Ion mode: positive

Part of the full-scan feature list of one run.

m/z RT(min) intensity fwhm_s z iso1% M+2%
159.973 7.69 1.1e1 4 - - -
149.963 7.70 6.1e0 4 - - -
139.992 7.70 1.8e1 5 - - -
169.985 7.70 1.7e1 15 - - -
172.001 7.71 1.4e1 4 - - -
271.104 7.71 8.1e0 5 - - -
142.971 7.72 1.3e1 5 - - -
102.008 7.72 4.1e0 3 - - -
279.098 7.73 1.5e1 4 - - -
303.908 7.73 7.1e0 3 - - -
101.014 7.73 3.0e0 3 - - -
201.016 7.74 3.1e1 17 - - -
111.989 7.74 2.3e1 4 - - -
127.976 7.74 3.0e0 4 - - -
102.034 7.75 8.1e0 3 - - -
137.992 7.75 7.1e0 7 - - -
133.104 7.75 4.1e0 3 - - -
101.513 7.75 6.1e0 3 - - -
112.524 7.78 7.1e0 3 - - -
114.978 7.79 8.1e0 7 - - -
111.525 7.81 1.7e1 5 - - -
112.022 7.81 3.6e1 9 - - -
171.995 7.81 1.1e1 6 - - -
100.020 7.81 4.1e0 3 - - -
143.967 7.82 1.6e1 2 - - -
112.963 7.82 1.1e1 5 - - -
142.965 7.84 1.5e1 5 - - -
552.339 7.84 8.1e0 5 - - -
130.011 7.84 6.4e0 6 - - -
241.891 7.85 2.1e1 6 - - -
184.984 7.85 1.2e1 5 - - -
126.964 7.85 8.1e0 10 - - -
127.972 7.85 3.0e0 4 - - -
110.022 7.86 3.1e1 25 - - -
101.509 7.86 7.1e0 4 - - -
257.239 7.86 1.3e1 3 - - -
146.975 7.86 4.1e0 3 - - -
108.967 7.87 4.1e0 3 - - -
638.249 7.88 2.9e1 7 - - -
242.893 7.88 5.1e0 4 - - -
153.006 7.88 3.4e0 5 - - -
639.271 7.89 1.4e1 4 - - -
568.319 7.89 1.2e1 3 - - -
609.330 7.90 4.1e0 3 - - -
128.044 7.90 3.0e0 5 - - -
185.992 7.91 1.9e1 17 - - -
110.525 7.91 7.1e0 3 - - -
114.077 7.91 4.1e0 6 - - -
101.963 7.91 3.0e0 5 - - -
143.961 7.92 1.4e1 7 - - -
112.965 7.93 9.1e0 4 - - -
679.295 7.95 4.1e0 4 - - -
159.974 7.96 1.4e1 3 - - -
142.963 7.96 1.2e1 5 - - -
149.962 7.96 1.1e1 5 - - -
127.976 7.96 5.1e0 4 - - -
142.969 7.97 1.2e1 8 - - -
107.072 7.97 4.3e0 5 - - -
185.994 7.97 1.7e1 4 - - -
505.269 7.97 5.1e0 4 - - -
124.958 7.97 3.1e0 4 - - -
143.966 7.98 1.3e1 7 - - -
125.969 7.98 6.4e0 2 - - -
243.895 7.98 5.1e0 2 - - -
550.317 8.00 1.4e1 3 - - -
258.895 8.00 1.2e1 7 - - -
114.969 8.01 1.6e1 6 - - -
112.522 8.01 9.6e0 11 - - -
223.998 8.01 5.1e0 4 - - -
111.520 8.02 1.2e1 4 - - -
117.968 8.02 7.4e0 4 - - -
112.955 8.02 7.2e0 4 - - -
102.036 8.02 4.5e0 6 - - -
186.964 8.03 3.8e1 20 - - -
505.262 8.03 5.1e0 3 - - -
139.996 8.05 2.1e1 5 - - -
130.006 8.05 5.1e0 5 - - -
115.972 8.06 2.4e1 15 - - -
204.973 8.06 4.1e0 4 - - -
201.011 8.07 3.1e1 7 - - -
111.523 8.07 1.7e1 13 - - -
241.890 8.07 1.7e1 6 - - -
178.993 8.07 5.1e0 5 - - -
184.993 8.08 1.7e1 5 - - -
182.989 8.09 4.2e1 15 - - -
155.003 8.09 4.0e1 10 - - -
185.991 8.10 2.2e1 6 - - -
156.972 8.10 7.1e0 4 - - -
109.988 8.11 4.1e0 3 - - -
100.017 8.12 5.2e0 4 - - -
303.893 8.13 8.1e0 6 - - -
138.974 8.13 5.1e0 4 - - -
124.963 8.13 3.0e0 8 - - -
111.993 8.14 1.8e1 3 - - -
113.018 8.14 8.1e0 8 - - -
201.015 8.14 3.1e1 5 - - -
158.011 8.14 1.3e1 5 - - -
242.886 8.14 6.9e0 4 - - -
139.965 8.15 8.1e0 7 - - -
102.131 8.19 6.1e0 4 - - -
113.022 8.19 9.1e0 5 - - -
169.981 8.20 1.7e1 12 - - -
115.971 8.20 1.6e1 6 - - -
184.988 8.20 1.4e1 3 - - -
110.021 8.21 2.9e1 2 - - -
201.011 8.21 2.5e1 4 - - -
241.893 8.22 1.5e1 8 - - -
178.995 8.22 5.1e0 3 - - -
185.993 8.23 1.6e1 4 - - -
149.956 8.24 1.0e1 4 - - -
110.522 8.24 7.1e0 9 - - -
184.992 8.25 1.4e1 4 - - -
102.954 8.25 5.1e0 4 - - -
129.957 8.25 4.1e0 4 - - -
182.992 8.26 3.4e1 11 - - -
114.970 8.27 7.1e0 3 - - -
125.966 8.28 7.1e0 3 - - -
142.973 8.29 1.4e1 3 - - -
228.207 8.30 2.0e1 8 - - -
242.910 8.30 6.1e0 5 - - -
126.959 8.30 7.2e0 5 - - -
111.988 8.31 2.0e1 3 - - -
145.934 8.33 8.1e0 6 - - -
102.098 8.34 2.1e1 3 - - -
113.018 8.35 1.0e1 3 - - -
303.898 8.35 6.1e0 3 - - -
139.031 8.35 5.1e0 7 - - -
183.992 8.35 4.1e0 7 - - -
111.987 8.36 2.4e1 4 - - -
159.975 8.36 1.5e1 3 - - -
158.009 8.37 1.3e1 3 - - -
126.964 8.38 6.1e0 6 - - -
143.002 8.38 4.1e0 4 - - -
155.002 8.39 3.9e1 4 - - -
102.096 8.39 2.4e1 8 - - -
145.959 8.39 9.1e0 5 - - -
185.991 8.40 1.9e1 4 - - -
142.972 8.40 1.6e1 5 - - -
100.016 8.40 8.1e0 8 - - -
156.984 8.41 1.3e1 5 - - -
114.973 8.41 1.1e1 8 - - -
113.016 8.41 6.1e0 5 - - -
110.524 8.41 5.1e0 5 - - -
127.963 8.41 5.1e0 6 - - -
241.894 8.43 1.8e1 4 - - -
158.008 8.43 1.2e1 4 - - -
112.964 8.46 1.4e1 4 - - -
156.966 8.46 5.1e0 5 - - -
182.190 8.46 4.1e0 5 - - -
149.959 8.47 9.1e0 6 - - -
131.979 8.47 6.5e0 3 - - -
112.519 8.47 8.1e0 5 - - -
107.071 8.47 5.1e0 4 - - -
199.993 8.49 4.1e0 4 - - -
145.932 8.51 8.6e0 7 - - -
101.072 8.51 5.1e0 3 - - -
144.995 8.52 5.1e0 7 - - -
117.937 8.52 4.1e0 3 - - -
113.020 8.54 8.1e0 10 - - -
110.519 8.54 5.1e0 4 - - -
102.043 8.54 4.1e0 6 - - -
101.506 8.54 4.1e0 6 - - -
153.016 8.55 6.5e0 4 - - -
258.901 8.56 1.5e1 7 - - -
201.014 8.57 3.0e1 6 1 17 -
139.987 8.57 1.7e1 4 - - -
169.982 8.58 1.6e1 6 - - -
130.018 8.58 8.1e0 2 - - -
142.988 8.58 1.0e1 4 - - -
124.966 8.58 5.3e0 6 - - -
140.997 8.60 9.1e0 6 - - -
110.523 8.60 6.1e0 6 - - -
100.016 8.61 8.1e0 5 - - -
109.108 8.62 4.1e0 3 - - -
102.512 8.62 4.1e0 2 - - -
114.976 8.63 7.7e0 5 - - -
147.972 8.63 6.1e0 6 - - -
112.968 8.64 1.1e1 7 - - -
138.993 8.64 6.1e0 6 - - -
146.990 8.64 4.1e0 8 - - -
101.013 8.65 5.1e0 9 - - -
199.991 8.65 4.1e0 5 - - -
115.970 8.67 2.2e1 36 - - -
158.010 8.68 1.3e1 8 - - -
144.991 8.68 7.1e0 4 - - -
139.970 8.69 1.4e1 4 - - -
126.961 8.71 7.1e0 6 - - -
165.992 8.72 6.1e0 2 - - -
213.896 8.72 5.1e0 4 - - -
102.096 8.73 2.6e1 14 - - -
169.986 8.74 1.5e1 5 - - -
102.035 8.74 5.4e0 4 - - -
141.005 8.75 9.1e0 6 - - -
243.892 8.75 5.1e0 3 - - -
147.974 8.76 5.1e0 5 - - -
145.976 8.77 9.1e0 5 - - -
182.989 8.79 3.7e1 21 - - -
186.967 8.79 3.0e1 7 - - -
101.077 8.79 6.1e0 5 - - -
169.984 8.79 2.0e1 9 - - -
145.937 8.79 1.0e1 2 - - -
112.520 8.79 9.7e0 2 - - -
275.208 8.79 9.1e0 4 - - -
185.995 8.80 1.9e1 5 - - -
142.964 8.80 1.2e1 4 - - -
100.013 8.80 5.1e0 2 - - -
107.073 8.81 7.1e0 7 - - -
113.016 8.81 7.1e0 7 - - -
125.986 8.81 4.1e0 6 - - -
245.873 8.83 6.1e0 3 - - -
101.019 8.83 3.0e0 5 - - -
201.015 8.84 3.7e1 12 - - -
110.022 8.85 3.4e1 39 - - -
100.512 8.85 2.7e1 39 - - -
111.989 8.85 2.0e1 9 - - -
110.528 8.85 5.1e0 7 - - -
114.973 8.86 1.1e1 4 - - -
102.510 8.86 4.1e0 4 - - -
241.894 8.87 1.6e1 3 - - -
121.130 8.87 4.1e0 3 - - -
143.962 8.88 1.8e1 5 - - -
112.963 8.88 1.0e1 4 - - -
101.013 8.88 5.1e0 7 - - -
536.350 8.88 5.1e0 4 - - -
172.004 8.89 1.2e1 3 - - -
159.967 8.89 1.1e1 3 - - -
186.965 8.90 3.6e1 3 - - -
102.031 8.90 9.1e0 4 - - -
201.013 8.91 2.6e1 3 - - -
112.520 8.92 9.1e0 6 - - -
182.994 8.93 3.4e1 7 - - -
115.968 8.93 1.5e1 3 - - -
110.523 8.94 8.1e0 7 - - -
111.521 8.95 1.3e1 6 - - -
110.020 8.96 2.6e1 4 - - -
111.988 8.96 2.0e1 3 - - -
102.037 8.96 6.1e0 3 - - -
275.892 8.97 4.1e0 5 - - -
223.999 8.98 5.1e0 5 - - -
101.074 8.99 7.1e0 6 - - -
149.031 8.99 7.1e0 4 - - -
109.521 8.99 6.1e0 6 - - -
121.068 9.00 3.7e1 7 - - -
433.249 9.00 2.6e1 5 - - -
423.265 9.00 5.1e0 5 - - -
155.002 9.01 4.3e1 22 - - -
185.996 9.01 1.4e1 3 - - -
790.396 9.01 1.2e1 6 - - -
106.080 9.01 1.0e1 5 - - -
267.128 9.01 3.4e1 7 - - -
113.017 9.01 7.1e0 4 - - -
201.012 9.02 3.6e1 9 - - -
147.060 9.02 4.1e0 10 - - -
186.968 9.03 3.2e1 6 - - -
241.891 9.03 2.2e1 5 - - -
467.227 9.03 1.2e1 6 - - -
323.047 9.03 9.1e0 5 - - -
171.162 9.03 5.1e0 3 - - -
366.053 9.05 8.1e0 3 - - -
235.008 9.05 7.1e0 3 - - -
112.518 9.06 1.0e1 5 - - -
475.251 9.06 1.0e1 7 - - -
334.220 9.06 7.1e0 4 - - -
796.369 9.06 6.1e0 5 - - -
130.972 9.07 3.6e1 13 - - -
115.970 9.07 1.9e1 4 - - -
487.113 9.07 1.2e1 4 - - -
100.019 9.07 1.0e1 5 - - -
275.898 9.07 5.1e0 5 - - -
404.220 9.07 3.5e1 6 - - -
202.024 9.07 6.1e0 2 - - -
140.962 9.07 5.2e0 5 - - -
185.992 9.08 1.5e1 8 - - -
169.985 9.09 1.4e1 5 - - -
182.990 9.10 3.5e1 6 - - -
319.239 9.11 2.1e1 6 - - -
113.023 9.12 8.6e0 5 - - -
109.030 9.12 4.1e0 4 - - -
129.957 9.12 4.1e0 6 - - -
146.988 9.13 5.1e0 6 - - -
208.947 9.13 5.1e0 4 - - -
112.522 9.14 1.2e1 19 - - -
112.961 9.14 1.2e1 4 - - -
100.012 9.14 8.7e0 3 - - -
303.895 9.15 1.1e1 3 - - -
106.082 9.15 6.1e0 5 - - -
165.989 9.16 7.1e0 5 - - -
102.016 9.16 5.6e0 8 - - -
101.509 9.16 3.0e0 3 - - -
115.972 9.17 2.0e1 5 - - -
475.257 9.17 1.3e1 5 - - -
129.957 9.17 4.1e0 6 - - -
117.967 9.18 1.2e1 7 - - -
177.060 9.18 6.9e0 8 - - -
404.218 9.18 2.9e1 4 - - -
486.098 9.18 1.3e1 2 - - -
155.989 9.18 4.1e0 5 - - -
121.067 9.19 2.1e1 4 - - -
125.973 9.19 6.8e0 4 - - -
186.968 9.21 3.4e1 6 - - -
489.131 9.22 6.1e0 4 - - -
474.259 9.23 4.0e1 10 - - -
433.256 9.23 2.8e1 5 - - -
111.990 9.23 2.3e1 6 - - -
369.169 9.23 1.0e1 7 - - -
169.983 9.23 1.5e1 6 - - -
110.522 9.23 6.1e0 4 - - -
159.965 9.24 1.2e1 5 - - -
105.071 9.25 3.2e1 6 - - -
100.014 9.25 6.0e0 5 - - -
409.172 9.26 4.1e1 5 - - -
147.067 9.26 6.1e0 3 - - -
222.059 9.27 4.1e0 4 - - -
223.998 9.29 8.1e0 5 - - -
139.995 9.29 2.5e1 4 - - -
101.512 9.31 5.1e0 5 - - -
228.273 9.31 4.1e0 5 - - -
142.976 9.32 1.3e1 4 - - -
172.000 9.32 8.1e0 4 - - -
130.970 9.33 4.2e1 17 - - -
182.992 9.33 3.4e1 3 - - -
126.960 9.34 6.2e0 5 - - -
155.007 9.35 3.6e1 4 - - -
185.990 9.37 1.2e1 4 - - -
109.527 9.38 4.1e0 4 - - -
109.029 9.39 4.1e0 4 - - -
147.979 9.40 5.3e0 4 - - -
100.015 9.41 7.1e0 4 - - -
172.001 9.41 6.1e0 8 - - -
101.509 9.41 5.1e0 4 - - -
169.985 9.42 1.2e1 3 - - -
165.989 9.42 9.7e0 5 - - -
275.892 9.42 4.1e0 7 - - -
142.971 9.44 1.3e1 5 - - -
114.022 9.44 4.1e0 4 - - -
185.999 9.45 1.2e1 4 - - -
114.976 9.45 7.1e0 5 - - -
113.020 9.45 1.3e1 8 - - -
137.963 9.45 5.4e0 5 - - -
115.970 9.48 2.1e1 11 - - -
101.075 9.48 7.1e0 8 - - -
117.966 9.49 9.1e0 4 - - -
130.975 9.50 3.1e1 7 - - -
126.957 9.50 6.1e0 4 - - -
108.969 9.50 4.1e0 3 - - -
204.970 9.51 4.1e0 5 - - -
111.525 9.51 1.5e1 13 - - -
130.012 9.51 7.2e0 10 - - -
201.017 9.53 2.7e1 5 - - -
112.520 9.53 7.1e0 4 - - -
153.991 9.53 6.1e0 4 - - -
100.015 9.54 7.1e0 6 - - -
171.983 9.55 4.1e0 4 - - -
101.080 9.56 6.1e0 4 - - -
114.975 9.58 1.0e1 5 - - -
223.997 9.59 9.1e0 4 - - -
182.990 9.62 3.6e1 6 - - -
201.018 9.62 2.8e1 4 - - -
165.989 9.62 9.1e0 5 - - -
101.512 9.62 5.1e0 4 - - -
241.897 9.63 2.4e1 5 - - -
128.957 9.64 3.8e1 14 - - -
172.006 9.64 1.1e1 6 - - -
101.009 9.64 4.1e0 4 - - -
185.988 9.65 2.1e1 6 - - -
153.990 9.66 6.1e0 4 - - -
159.974 9.67 1.5e1 5 - - -
144.991 9.67 5.1e0 5 - - -
109.021 9.67 4.1e0 6 - - -
127.978 9.67 3.0e0 4 - - -
141.000 9.68 1.3e1 4 - - -
275.214 9.68 9.1e0 6 - - -
183.986 9.68 6.1e0 4 - - -
114.977 9.69 9.1e0 7 - - -
391.294 9.69 6.1e0 6 - - -
115.968 9.70 2.6e1 9 - - -
137.992 9.70 7.9e0 6 - - -
107.077 9.70 6.1e0 3 - - -
317.219 9.72 4.1e1 9 - - -
184.988 9.74 2.0e1 7 - - -
258.895 9.75 1.1e1 7 - - -
158.010 9.75 9.5e0 3 - - -
130.015 9.76 9.1e0 7 - - -
117.963 9.77 1.0e1 4 - - -
113.020 9.77 9.9e0 6 - - -
275.893 9.77 5.6e0 5 - - -
183.087 9.78 2.2e1 6 - - -
102.037 9.78 5.1e0 3 - - -
101.507 9.78 3.0e0 5 - - -
130.972 9.79 3.5e1 16 - - -
102.096 9.79 1.9e1 31 - - -
242.896 9.79 7.5e0 3 - - -
112.520 9.80 1.3e1 9 - - -
110.523 9.80 7.1e0 4 - - -
140.960 9.83 7.1e0 4 - - -
102.134 9.83 6.1e0 3 - - -
313.914 9.83 4.1e0 3 - - -
182.986 9.84 3.2e1 7 - - -
201.017 9.84 2.8e1 16 - - -
117.939 9.84 4.1e0 4 - - -
